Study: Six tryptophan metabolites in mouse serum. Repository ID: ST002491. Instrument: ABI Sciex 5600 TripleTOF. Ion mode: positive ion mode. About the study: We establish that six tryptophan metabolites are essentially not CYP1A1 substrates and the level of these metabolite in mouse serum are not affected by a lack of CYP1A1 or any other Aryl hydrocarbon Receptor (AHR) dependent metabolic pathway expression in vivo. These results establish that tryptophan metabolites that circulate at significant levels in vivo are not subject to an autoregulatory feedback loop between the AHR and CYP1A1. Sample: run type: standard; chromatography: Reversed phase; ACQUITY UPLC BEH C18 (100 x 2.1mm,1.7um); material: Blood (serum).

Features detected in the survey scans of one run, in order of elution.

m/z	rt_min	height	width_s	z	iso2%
247.1303	12.04	1.8e2	12	-	-
117.9586	12.04	1.7e2	24	-	-
171.0996	12.04	1.7e2	17	-	-
321.1658	12.04	1.6e2	24	-	-
368.2626	12.04	1.2e2	21	-	-
139.1115	12.04	1.2e2	14	-	-
341.3174	12.08	3.6e2	10	-	-
299.1161	12.08	1.8e2	14	-	-
425.1700	12.08	1.1e2	14	-	-
267.1563	12.12	2.1e2	26	-	-
296.2565	12.16	7.4e2	10	-	-
279.0931	12.16	2.6e2	55	-	-
387.1400	12.20	3.0e2	14	-	-
383.1804	12.20	2.7e2	21	-	-
299.1845	12.20	2.1e2	17	-	-
387.1960	12.20	2.0e2	17	-	-
137.9630	12.20	1.7e2	19	-	-
547.3480	12.20	1.7e2	21	-	-
87.9356	12.20	1.3e2	26	-	-
139.9866	12.20	1.2e2	17	-	-
318.2999	12.24	1.0e3	7	-	-
381.1856	12.24	6.9e2	17	-	-
359.2053	12.24	4.0e2	21	-	-
489.3026	12.24	3.6e2	12	-	-
172.9770	12.24	3.3e2	12	-	-
447.2897	12.24	2.8e2	48	-	-
355.1090	12.24	2.4e2	31	-	-
265.1791	12.24	1.9e2	33	-	-
309.1698	12.24	1.5e2	19	-	-
257.2477	12.24	1.3e2	12	-	-
876.4947	12.28	3.6e2	26	-	-
367.2678	12.28	3.3e2	17	-	-
365.1920	12.28	1.7e2	29	-	-
249.1470	12.28	1.6e2	52	-	-
211.0945	12.28	1.5e2	24	-	-
334.2318	12.28	1.3e2	24	-	-
55.0101	12.32	2.4e2	12	-	-
287.1481	12.36	5.0e2	10	-	-
113.0594	12.36	4.2e2	17	-	-
431.2622	12.40	5.2e2	59	-	-
271.1864	12.40	2.6e2	19	-	-
413.2683	12.44	5.1e2	43	-	-
877.5121	12.44	4.7e2	17	-	-
215.1229	12.44	4.1e2	24	-	-
191.1298	12.44	3.8e2	7	-	-
243.1198	12.44	3.6e2	36	-	-
415.2504	12.44	3.5e2	19	-	-
263.1621	12.44	3.0e2	10	-	-
390.2544	12.44	2.8e2	12	-	-
100.9560	12.44	2.5e2	57	-	-
223.0631	12.47	1.1e3	12	-	-
432.2779	12.47	6.3e2	24	-	-
325.1973	12.47	4.7e2	19	-	-
391.2087	12.47	3.7e2	12	-	-
320.1647	12.47	3.0e2	31	-	-
465.2084	12.47	2.8e2	12	-	-
209.1526	12.47	2.6e2	21	-	-
194.1175	12.47	2.5e2	29	-	-
249.1842	12.47	2.3e2	17	-	-
295.1551	12.47	2.2e2	33	-	-
78.9986	12.47	2.1e2	36	-	-
476.3050	12.47	2.1e2	29	-	-
234.0972	12.47	1.8e2	17	-	-
524.3064	12.51	8.5e2	10	-	-
339.1771	12.51	8.1e2	14	-	-
787.5957	12.51	6.3e2	14	-	-
529.2624	12.51	4.1e2	26	-	-
387.2328	12.51	3.4e2	43	-	-
329.1577	12.51	2.9e2	40	-	-
289.1407	12.55	3.5e2	19	-	-
55.0083	12.55	3.4e2	29	-	-
179.1061	12.55	2.3e2	19	-	-
136.1120	12.55	1.8e2	57	-	-
353.2271	12.59	4.2e2	19	-	-
293.2067	12.59	4.0e2	26	-	-
427.2076	12.59	3.2e2	24	-	-
221.1523	12.59	2.8e2	19	-	-
351.2143	12.63	8.0e2	55	-	-
331.2080	12.63	7.6e2	76	-	-
883.4960	12.63	7.3e2	29	-	-
333.2048	12.63	6.1e2	55	-	-
162.0757	12.63	5.8e2	430	-	-
756.1499	12.63	5.7e2	12	-	-
85.9405	12.63	4.3e2	38	-	-
799.5363	12.63	4.1e2	12	-	-
235.1657	12.63	3.8e2	19	-	-
269.2096	12.63	3.0e2	24	-	-
319.2234	12.63	2.6e2	24	-	-
383.1847	12.67	6.3e2	21	-	-
309.2043	12.67	4.9e2	33	-	-
305.1566	12.67	4.8e2	17	-	-
277.1795	12.67	4.7e2	17	-	-
910.5060	12.67	4.3e2	26	-	-
393.2944	12.67	3.6e2	26	-	-
758.4352	12.67	3.4e2	19	-	-
736.5760	12.71	4.2e2	12	-	-
403.7824	12.71	4.1e2	21	-	-
293.1737	12.71	3.4e2	19	-	-
401.2602	12.71	2.9e2	19	-	-
732.5534	12.71	2.9e2	14	-	-
365.1917	12.71	2.5e2	17	-	-
542.3224	12.75	1.1e3	40	1	-
409.2544	12.75	1.0e3	14	-	-
350.2048	12.75	2.2e2	26	-	-
548.2740	12.79	9.7e2	48	-	-
215.1258	12.79	4.4e2	31	-	-
244.1904	12.79	4.0e2	48	-	-
173.0787	12.79	3.1e2	50	-	-
816.5808	12.83	9.6e2	19	-	-
333.1687	12.83	6.5e2	14	-	-
841.5214	12.83	6.4e2	21	-	-
803.5565	12.83	5.2e2	10	-	-
821.5275	12.83	4.8e2	21	-	-
500.2770	12.87	9.8e2	43	-	-
480.3342	12.87	6.2e2	17	-	-
323.1834	12.87	3.6e2	38	-	-
874.5487	12.91	1.1e3	29	-	-
373.2185	12.91	6.0e2	21	-	-
388.2590	12.91	4.2e2	48	-	-
797.5261	12.95	1.1e3	45	-	-
764.5273	12.95	7.4e2	12	-	-
293.2095	12.95	6.9e2	21	-	-
266.1718	12.95	4.6e2	50	-	-
325.2005	12.95	4.6e2	19	-	-
186.2219	12.95	3.8e2	55	-	-
315.1801	12.95	3.6e2	33	-	-
706.4678	12.99	9.8e2	21	-	-
369.2255	12.99	5.3e2	36	-	-
327.2148	12.99	5.3e2	19	-	-
566.3190	12.99	4.6e2	10	-	-
877.4924	12.99	3.8e2	26	-	-
99.9688	12.99	3.0e2	38	-	-
817.5760	13.03	8.8e2	17	-	-
309.2060	13.03	8.6e2	33	-	-
866.5346	13.03	8.4e2	17	-	-
273.1680	13.03	7.2e2	50	-	-
575.5016	13.03	6.7e2	21	-	-
858.4986	13.03	6.5e2	31	-	-
886.5070	13.03	4.5e2	12	-	-
833.5839	13.07	1.2e3	21	-	-
503.2936	13.07	1.1e3	38	-	-
406.2461	13.07	1.0e3	10	-	-
795.0665	13.07	9.8e2	38	-	-
791.0504	13.07	9.0e2	19	-	-
891.5428	13.07	5.7e2	31	-	-
842.5891	13.07	4.0e2	19	-	-
770.6059	13.11	1.2e3	29	-	-
824.5481	13.11	9.6e2	12	-	-
797.5843	13.11	5.9e2	24	-	-
419.7537	13.11	5.3e2	21	-	-
239.1589	13.11	4.4e2	29	-	-
672.4176	13.15	7.1e2	17	-	-
707.4644	13.15	6.8e2	17	-	-
826.5921	13.19	7.4e2	12	-	-
311.2218	13.19	6.5e2	33	-	-
808.0751	13.19	5.5e2	19	-	-
412.2685	13.23	1.2e3	19	-	-
788.5981	13.23	1.2e3	19	-	-
841.5079	13.23	8.2e2	12	-	-
725.5307	13.23	7.3e2	21	-	-
108.0804	13.23	6.6e2	62	-	-
419.2510	13.23	6.2e2	12	-	-
295.2267	13.23	6.1e2	19	-	-
145.9544	13.23	4.2e2	50	-	-
115.9632	13.23	3.7e2	57	-	-
803.5559	13.27	8.8e2	24	-	-
447.2940	13.27	6.9e2	24	-	-
841.5418	13.31	1.2e3	29	-	-
822.5309	13.31	9.1e2	59	-	-
837.6216	13.31	7.1e2	21	-	-
854.5615	13.31	5.5e2	24	-	-
902.5314	13.35	1.2e3	12	-	-
651.4381	13.35	1.1e3	48	-	-
813.5382	13.35	9.3e2	14	-	-
343.1766	13.35	6.5e2	31	-	-
423.7687	13.35	6.2e2	10	-	-
90.5066	13.35	3.7e2	17	-	-
844.5283	13.39	1.0e3	43	-	-
226.1800	13.39	6.3e2	95	-	-
780.0805	13.43	9.8e2	26	-	-
766.5354	13.46	1.1e3	33	-	-
817.5832	13.46	1.1e3	19	-	-
773.5290	13.46	9.8e2	12	-	-
337.2352	13.46	8.7e2	48	-	-
726.5420	13.50	1.2e3	33	-	-
528.3070	13.50	7.1e2	24	-	-
184.9840	13.50	4.9e2	31	-	-
283.2602	13.54	5.1e2	19	-	-
373.2165	13.58	5.5e2	21	-	-
823.6039	13.62	1.2e3	14	-	-
821.6173	13.62	1.1e3	14	-	-
706.4639	13.62	1.1e3	33	-	-
796.0792	13.62	7.8e2	29	-	-
789.6167	13.62	7.8e2	21	-	-
771.5163	13.62	7.7e2	12	-	-
759.1802	13.66	1.1e3	17	-	-
523.3586	13.66	1.0e3	36	-	-
432.2776	13.66	7.0e2	36	-	-
797.5411	13.70	1.2e3	29	-	-
825.0444	13.74	1.1e3	43	-	-
405.3301	13.74	1.0e3	26	-	-
415.7775	13.74	8.1e2	24	-	-
901.5170	13.74	7.5e2	14	-	-
507.3629	13.74	5.6e2	19	-	-
90.5072	13.74	4.4e2	21	-	-
338.1700	13.78	1.1e3	86	-	-
419.7558	13.78	9.2e2	90	-	-
880.4761	13.78	8.2e2	26	-	-
502.3295	13.78	7.8e2	33	-	-
406.2495	13.78	7.4e2	45	-	-
632.2770	13.78	6.9e2	33	-	-
404.7813	13.78	6.8e2	24	-	-
718.5322	13.82	9.5e2	17	-	-
858.4964	13.82	6.8e2	19	-	-
789.6017	13.86	1.0e3	17	-	-
718.5732	13.86	9.8e2	26	-	-
761.6465	13.86	7.2e2	19	-	-
770.5032	13.90	5.8e2	24	-	-
128.9596	13.90	3.6e2	17	-	-
802.5466	13.94	1.2e3	17	-	-
844.6001	13.94	7.5e2	29	-	-
962.5544	13.98	1.2e3	57	-	-
902.5098	13.98	1.1e3	17	-	-
750.5943	13.98	9.9e2	33	1	-
369.3516	13.98	9.1e2	190	-	-
732.5965	13.98	8.5e2	21	-	-
894.6113	13.98	6.4e2	14	-	-
313.9063	13.98	4.3e2	29	-	-
865.5203	14.02	1.1e3	24	-	-
843.5264	14.02	9.0e2	24	-	-
792.0592	14.02	8.9e2	50	-	-
184.0726	14.02	8.0e2	14	-	-
777.5854	14.02	7.9e2	21	-	-
885.5049	14.02	6.0e2	24	-	-
420.2573	14.02	5.7e2	40	-	-
676.4507	14.02	5.5e2	29	-	-
329.1978	14.02	5.0e2	17	-	-
760.4646	14.06	9.4e2	14	-	-
319.1596	14.06	8.5e2	17	-	-
492.3449	14.06	7.2e2	69	-	-
727.5448	14.06	7.1e2	62	-	-
678.4333	14.10	1.2e3	24	-	-
337.2346	14.10	6.3e2	31	-	-
331.2096	14.14	8.3e2	43	-	-
443.3347	14.14	6.7e2	45	-	-
476.3058	14.14	5.6e2	36	-	-
743.5372	14.18	1.1e3	26	-	-
882.4952	14.18	1.1e3	43	-	-
393.2859	14.18	8.3e2	36	-	-
852.4870	14.18	7.3e2	24	-	-
100.9560	14.18	4.4e2	21	-	-
898.5556	14.22	1.1e3	26	-	-
852.6088	14.22	9.7e2	14	-	-
738.4992	14.22	9.2e2	19	-	-
806.4563	14.22	9.1e2	24	-	-
609.3954	14.22	8.8e2	17	-	-
775.5884	14.22	7.7e2	14	-	-
632.2707	14.22	7.4e2	19	-	-
415.7819	14.22	6.9e2	12	-	-
85.9406	14.22	5.3e2	114	-	-
930.4903	14.22	4.2e2	17	-	-
608.3939	14.26	8.2e2	38	-	-
797.0769	14.26	4.1e2	12	-	-
424.7749	14.30	1.1e3	19	-	-
814.0490	14.30	9.8e2	64	-	-
422.2554	14.30	8.3e2	21	-	-
793.0615	14.30	7.9e2	21	-	-
407.2576	14.30	6.4e2	38	-	-
416.7809	14.30	6.2e2	36	-	-
807.0710	14.34	1.2e3	33	-	-
809.0814	14.34	1.1e3	36	-	-
768.4699	14.34	1.1e3	12	-	-
679.4298	14.34	1.0e3	17	-	-
772.5286	14.34	1.0e3	64	-	-
867.5359	14.34	9.3e2	21	-	-
775.5470	14.34	9.3e2	78	-	-
357.3018	14.34	8.4e2	57	-	-
866.5157	14.34	6.5e2	19	-	-
429.7903	14.38	1.1e3	19	-	-
449.3276	14.38	7.3e2	10	-	-
520.3303	14.38	5.0e2	12	-	-
751.6065	14.38	4.1e2	17	-	-
660.4897	14.41	1.0e3	10	-	-
432.2777	14.41	9.5e2	12	-	-
400.7744	14.41	9.3e2	36	-	-
887.5144	14.41	8.0e2	24	-	-
634.4072	14.41	7.1e2	57	-	-
502.3278	14.41	6.9e2	17	-	-
829.0693	14.41	6.8e2	17	-	-
864.5195	14.45	1.1e3	81	-	-
783.6333	14.45	1.1e3	43	-	-
848.5188	14.45	9.7e2	21	-	-
396.3286	14.45	9.0e2	24	-	-
770.5165	14.45	8.4e2	14	-	-
818.0565	14.45	7.5e2	14	-	-
863.5105	14.45	6.9e2	57	-	-
250.1781	14.45	6.1e2	105	-	-
413.2698	14.45	4.8e2	38	-	-
343.1718	14.45	4.2e2	24	-	-
757.5558	14.49	1.2e3	26	-	-
760.4728	14.49	1.1e3	26	-	-
823.5443	14.49	9.9e2	33	-	-
851.5855	14.49	9.8e2	26	-	-
401.2885	14.49	9.7e2	21	-	-
480.2801	14.49	8.8e2	45	-	-
797.6579	14.49	5.5e2	17	-	-
804.0564	14.53	1.2e3	71	-	-
846.6069	14.53	9.2e2	26	-	-
767.5357	14.53	5.9e2	14	-	-
716.4372	14.57	1.0e3	14	-	-
702.5398	14.57	9.2e2	26	-	-
805.9969	14.57	9.2e2	21	-	-
815.5508	14.57	8.8e2	24	-	-
843.5304	14.57	7.7e2	17	-	-
852.5574	14.57	6.5e2	24	-	-
217.1043	14.57	4.1e2	19	-	-
810.6556	14.61	8.9e2	86	-	-
371.3159	14.61	6.6e2	48	-	-
480.3311	14.61	5.2e2	26	-	-
145.9545	14.61	4.9e2	19	-	-
395.2189	14.65	1.2e3	19	-	-
836.5391	14.65	1.0e3	14	-	-
718.5654	14.65	7.5e2	26	-	-
782.0649	14.69	1.1e3	10	-	-
736.5719	14.69	9.8e2	48	-	-
802.0469	14.69	9.1e2	81	-	-
486.2120	14.69	6.5e2	12	-	-
361.1698	14.73	7.1e2	17	-	-
770.5167	14.73	6.3e2	10	-	-
393.3334	14.73	4.3e2	14	-	-
795.0730	14.77	1.1e3	19	-	-
872.5599	14.77	1.1e3	81	-	-
648.4219	14.77	8.5e2	57	-	-
775.5819	14.77	7.7e2	24	-	-
907.5648	14.77	6.6e2	21	-	-
138.9764	14.77	4.6e2	40	-	-
823.5448	14.81	1.2e3	12	-	-
751.6005	14.81	9.4e2	48	-	-
868.5242	14.81	9.0e2	24	-	-
924.5699	14.81	7.8e2	69	-	-
838.0640	14.81	6.3e2	17	-	-
790.5429	14.81	6.3e2	19	-	-
891.5446	14.81	4.9e2	17	-	-
925.5065	14.81	4.2e2	17	-	-
815.5680	14.85	1.2e3	14	-	-
801.0490	14.85	1.0e3	52	-	-
753.5627	14.85	9.7e2	88	-	-
805.6207	14.85	9.1e2	43	-	-
184.0730	14.85	5.4e2	19	-	-
508.3673	14.85	4.9e2	24	-	-
338.1702	14.85	4.4e2	19	-	-
732.4488	14.85	4.2e2	21	-	-
90.5068	14.85	3.9e2	31	-	-
496.4169	14.85	3.5e2	19	-	-
836.5538	14.89	1.1e3	14	-	-
421.2576	14.89	1.0e3	59	-	-
789.6047	14.89	9.6e2	52	-	-
914.5481	14.89	9.4e2	31	-	-
892.5965	14.89	6.4e2	67	-	-
702.5379	14.89	5.5e2	24	-	-
831.6285	14.89	4.5e2	12	-	-
818.0594	14.89	4.5e2	14	-	-
313.9060	14.89	4.4e2	38	-	-
851.5574	14.93	1.0e3	24	-	-
840.5220	14.93	9.3e2	21	-	-
283.2632	14.93	7.5e2	43	-	-
877.5947	14.93	7.1e2	19	-	-
340.1832	14.93	6.9e2	31	-	-
849.6056	14.93	6.2e2	36	-	-
431.2606	14.93	5.8e2	48	-	-
787.6595	14.93	5.8e2	36	-	-
315.1782	14.93	5.2e2	36	-	-
832.9412	14.93	4.3e2	19	-	-
428.7880	14.97	1.2e3	88	2	-
898.5541	14.97	1.1e3	48	-	-
827.5524	14.97	5.6e2	33	-	-
650.4431	14.97	5.5e2	26	-	-
405.3297	15.01	7.1e2	43	-	-
944.5460	15.01	6.8e2	17	-	-
780.0620	15.01	5.6e2	19	-	-
807.0604	15.05	8.1e2	21	-	-
862.5559	15.05	5.5e2	17	-	-
913.5056	15.05	4.8e2	21	-	-
446.7641	15.09	1.1e3	81	-	-
848.5405	15.09	1.1e3	24	-	-
845.5313	15.09	8.9e2	12	-	-
98.9610	15.09	8.3e2	359	-	-
867.5425	15.09	7.4e2	26	-	-
773.5302	15.09	6.6e2	36	-	-
746.4956	15.09	6.0e2	21	-	-
906.4942	15.09	5.1e2	19	-	-
870.5485	15.09	5.0e2	21	-	-
609.5215	15.13	8.9e2	43	-	-
754.5429	15.13	8.0e2	38	-	-
910.5041	15.13	6.9e2	29	-	-
429.7891	15.13	6.7e2	50	-	-
718.5711	15.13	5.2e2	14	-	-
97.9997	15.13	3.8e2	17	-	-
843.5823	15.17	7.7e2	21	-	-
908.5788	15.17	6.3e2	33	-	-
